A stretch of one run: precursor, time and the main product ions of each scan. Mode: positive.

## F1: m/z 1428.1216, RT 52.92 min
major [>15%]: 542.5638 666.5831 725.6538

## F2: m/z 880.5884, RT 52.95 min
major [>15%]: 556.6484 620.5313 621.7003 862.7809 863.6825 | minor [<15%]: 219.0263 253.1036 308.1346 452.3885 460.0236 526.0615 533.4879 577.5521 578.5177 606.4648 642.1249 693.6462 697.6272 700.5924 703.4615 717.5518 728.9591 749.8938 750.8838 755.1757 766.5667 776.9807 796.5686 804.8254 816.2548 818.8538 820.6733 821.8875 823.0159 860.4270 868.9567

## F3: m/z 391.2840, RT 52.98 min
major [>15%]: 113.1048 149.0345 279.1561 | minor [<15%]: 167.0640 261.2365

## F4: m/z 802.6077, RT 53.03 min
major [>15%]: 184.0536 603.6780 743.5409 784.6539 | minor [<15%]: 185.0934 444.3209 504.3615 522.5038 524.5931 617.7287 619.6435 683.5964 742.5770 744.5792 785.7732

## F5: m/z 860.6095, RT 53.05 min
major [>15%]: 258.0043 603.6606 759.5923 | minor [<15%]: 589.6034 675.7823 701.6646 729.6578 730.6921 746.5532 800.7643 802.7028 842.1884 842.8357 843.7736

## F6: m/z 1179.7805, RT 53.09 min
major [>15%]: 384.0415 504.4445 542.4536 576.4354 587.2562 607.4806 612.3814 726.2471 745.7312 747.5343 758.7601 768.4454 789.5138 796.6213 805.8768 807.4606 810.7458 825.6956 843.8438 860.3589 897.9932 905.8030 921.8978 928.1356 947.7462 990.8132 1034.9703 1048.0829 1120.1832 1124.7185 1125.5851 1127.9044 1133.1913 1136.1835 1158.9700 1162.0811

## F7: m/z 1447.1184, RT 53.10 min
major [>15%]: 703.6588 704.6590 718.6146 730.5702 744.6400 745.6460 927.6896 928.7277 | minor [<15%]: 685.6782 717.6857 758.7211 759.6650 1389.2999

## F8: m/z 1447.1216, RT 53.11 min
major [>15%]: 703.6232 744.6241 927.6614 | minor [<15%]: 758.6956 928.5021

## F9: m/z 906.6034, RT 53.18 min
major [>15%]: 287.0419 429.2228 604.0020 604.6348 646.7473 761.6451 775.8458 789.7900 846.8263 848.7642 862.7548 871.0457 888.0613 888.8184 889.7963 | minor [<15%]: 355.1557 380.1126 520.4736 526.4650 549.5469 565.6003 568.4537 611.6861 635.7073 719.9824 730.8340 734.7719 803.8857 825.2233 830.9426 833.7341 842.6914 844.6677 847.8997 857.6315 864.4576

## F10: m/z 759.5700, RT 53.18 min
major [>15%]: 184.0736 185.0773 | minor [<15%]: 186.0780 759.5684

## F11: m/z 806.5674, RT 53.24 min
major [>15%]: 184.0291 222.0013 705.6398 | minor [<15%]: 566.4410 585.6222 621.6237 623.6163 626.6730 719.6689 747.6804 788.7622

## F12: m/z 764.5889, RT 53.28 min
major [>15%]: 577.5349 578.5902 579.5747 623.5389 706.6099 | minor [<15%]: 184.0011 184.9835 603.6602 624.2768 666.6079 721.6976 746.7056

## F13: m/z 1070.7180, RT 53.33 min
major [>15%]: 566.7072 584.5959 746.7168 908.6985 | minor [<15%]: 498.4857 746.0634 1052.9484

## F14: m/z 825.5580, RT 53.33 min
major [>15%]: 120.9663 184.0736 222.0141 339.2900 340.2934 367.3214 368.3247 459.2488 460.2523 487.2804 488.2836 | minor [<15%]: 195.0032 223.0178 224.0183 361.2719 362.2749 389.3031 390.3067 605.5423 627.5221

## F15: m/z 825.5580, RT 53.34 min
major [>15%]: 459.2940 460.3040 487.3326 488.2993 808.6259 | minor [<15%]: 221.9571 339.3083 340.3336 362.3625 367.3529 368.3511 488.9272 641.6292 725.5735

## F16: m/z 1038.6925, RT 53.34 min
major [>15%]: 534.6255 876.7367 1020.7661 | minor [<15%]: 264.3331 552.6366 696.5793 714.7316 858.6580 1010.3091 1021.7463

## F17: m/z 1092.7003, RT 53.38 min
major [>15%]: 930.8052 931.8029

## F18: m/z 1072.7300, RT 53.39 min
major [>15%]: 184.0737 910.6224 911.6300 | minor [<15%]: 96.1325 102.9569 114.8896 314.7470 399.0524 405.1860 475.2516 498.3401 537.8712 627.4731 752.9508 799.2923 985.0345

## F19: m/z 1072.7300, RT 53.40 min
major [>15%]: 584.6741 585.6899 586.6495 747.8588 748.7360 909.6637 910.8558 1054.9557 | minor [<15%]: 498.4484 499.4207 500.5320 566.7205 567.7272 568.6505 746.9874 908.2645 1014.0354 1030.0210 1037.0577

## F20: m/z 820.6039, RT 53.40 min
major [>15%]: 483.2718 649.6871 690.7034 704.6313 803.6697 | minor [<15%]: 184.0955 191.9492 195.0430 337.1072 402.4824 453.3784 457.3675 459.4104 485.3038 550.4929 577.6713 627.6783 636.6315 638.4490 639.5233 648.5385 650.5947 675.5737 703.7775 747.7531 750.7192 761.6527 762.6376 763.6134 775.7793 785.7928 789.6014 804.7601

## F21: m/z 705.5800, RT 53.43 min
major [>15%]: 184.0735 185.0772 | minor [<15%]: 186.0778

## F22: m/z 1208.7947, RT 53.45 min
major [>15%]: 527.3004 671.4686 675.4345 693.4447 727.5151 731.5839 783.5927 836.4822 837.3984 839.6140 843.7972 892.4867 893.4833 895.7262 948.8738 949.6040 1004.6776 1005.6847 1190.9520 | minor [<15%]: 445.1191 581.5038 615.3779 637.3231 726.1161 747.5405 774.8203 804.4542 876.3292 894.6593 952.0657 1022.8617 1072.6512 1168.1152 1176.1833 1189.9907 1191.9034

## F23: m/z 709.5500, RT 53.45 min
major [>15%]: 184.0268 185.0084 186.0815 | minor [<15%]: 187.1743

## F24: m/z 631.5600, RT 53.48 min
major [>15%]: 265.3228 267.2799 271.2255 272.3343 273.2752 293.2548 341.4156 342.3607 343.3709 345.3500 346.3159 347.3083 349.3591 557.7103 575.7778 613.6782 | minor [<15%]: 161.1556 175.1024 177.0756 178.2050 189.2277 191.1140 205.2192 235.1827 247.2608 268.2851 269.1974 288.3161 329.2955 340.3762 373.3659 374.3295 539.6044 556.6589 573.5060 595.6324

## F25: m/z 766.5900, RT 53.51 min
major [>15%]: 146.9819 184.0735 583.4698 766.5825 | minor [<15%]: 185.0774 561.4878 707.4614

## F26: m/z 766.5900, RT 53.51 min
major [>15%]: 583.5082 625.5759 707.5471 708.5500 | minor [<15%]: 184.0027 681.6061 748.5837 749.5758

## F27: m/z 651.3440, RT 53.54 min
major [>15%]: 295.2651 321.9715 634.2360 | minor [<15%]: 277.2630 371.0248 632.7270

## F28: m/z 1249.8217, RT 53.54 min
major [>15%]: 435.0533 575.4368 651.3629 714.7979 868.0941 958.7583 1072.9204 1100.1393 1189.7448 1214.3113 1216.9745 1232.0968 1233.0464 | minor [<15%]: 315.3167 322.3391 373.2835 405.4346 486.2801 511.8544 667.6195 801.5397 802.8613 816.6982 889.7772 897.1082 910.6523 934.7856 940.8032 946.3412 957.7120 996.6582 1030.1973 1075.9290 1130.8130 1143.8542 1166.3275

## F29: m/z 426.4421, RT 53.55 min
major [>15%]: 408.4204 | minor [<15%]: 396.4204

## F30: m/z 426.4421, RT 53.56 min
major [>15%]: 409.4252 | minor [<15%]: 156.1839 233.2159 270.3402 313.3850 329.0347 342.2523 367.3974 368.3503 369.3140 370.4069 373.4325 380.4211 397.3268 398.6526 399.4273 410.3912 417.2257 418.1194 418.8928

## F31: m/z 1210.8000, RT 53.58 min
major [>15%]: 518.3447 677.4589 728.5942 729.5394 731.6833 732.5964 733.5405 782.4698 783.6517 784.4957 785.5981 789.6136 838.3999 839.5906 894.6925 895.5101 896.8962 897.7572 949.9231 950.6920 951.5774 1005.7939 1006.9144 1007.7015 1193.0533 1193.8755 | minor [<15%]: 257.1897 620.4326 673.5404 676.6072 694.5390 751.0948 888.8312 893.4167 901.7032 948.5497

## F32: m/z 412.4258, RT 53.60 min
major [>15%]: 113.8998 184.0384 300.3248 301.1417 301.2207 316.9086 326.3448 363.2390 366.4083 370.3672 392.3208 394.4054 395.3878

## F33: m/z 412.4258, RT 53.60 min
major [>15%]: 301.3690 394.3788 395.3966 | minor [<15%]: 189.2174 233.0580 282.3132 324.3001 351.4259 352.4027 354.3967 369.8607 381.3623 396.4873

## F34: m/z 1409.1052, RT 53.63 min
major [>15%]: 703.5870 706.5540 889.6281 | minor [<15%]: 707.3011 717.6201 720.6310

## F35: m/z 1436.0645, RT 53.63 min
major [>15%]: 706.6622 707.6420 730.6505 731.6568 744.6204 | minor [<15%]: 720.6352 721.7154 729.7759 732.6577 745.6685 889.8239 890.7950 913.7402 914.6917 1378.2001

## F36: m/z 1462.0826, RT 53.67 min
major [>15%]: 706.6014 756.6315 770.6326 | minor [<15%]: 720.7037 730.6908 731.7740 732.6831 744.7605 757.6575 889.5841 939.7963 1403.1375

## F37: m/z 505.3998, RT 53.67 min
major [>15%]: 448.7270 469.3978 487.4103 488.4639 | minor [<15%]: 211.2039 239.2118 240.2464 250.2358 265.3235 281.1987 319.2859 349.4301 377.3206 445.3875 447.3984 459.1953 461.5025 463.8382 470.2864 475.5427 477.5044

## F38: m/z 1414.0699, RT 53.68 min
major [>15%]: 706.6600 707.6326 708.6049 721.6561 | minor [<15%]: 720.6368 722.7092 889.6794 890.6521 891.7548 1355.1990

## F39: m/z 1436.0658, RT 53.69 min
major [>15%]: 706.6173 730.6201 744.6390 | minor [<15%]: 703.7816 707.5885 720.6528 730.0020 732.6762 889.7551 913.6882 915.7883 1377.1096

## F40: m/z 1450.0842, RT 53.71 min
major [>15%]: 706.6193 720.6501 744.6097 | minor [<15%]: 707.6033 732.6632 745.2170 758.6249 889.6760 927.7758 1391.1166

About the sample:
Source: Homo sapiens
Instrument: LTQ Orbitrap Velos
Preparation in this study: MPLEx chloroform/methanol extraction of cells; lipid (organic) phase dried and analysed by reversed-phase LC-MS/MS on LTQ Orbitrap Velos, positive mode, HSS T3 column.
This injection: treatment: mock infection; time: 0 h; material: primary human airway epithelial cells; extract: MPLEx chloroform/methanol, lipid phase; method: lipidomics, positive mode, LC-MS/MS, LTQ Orbitrap Velos
Title: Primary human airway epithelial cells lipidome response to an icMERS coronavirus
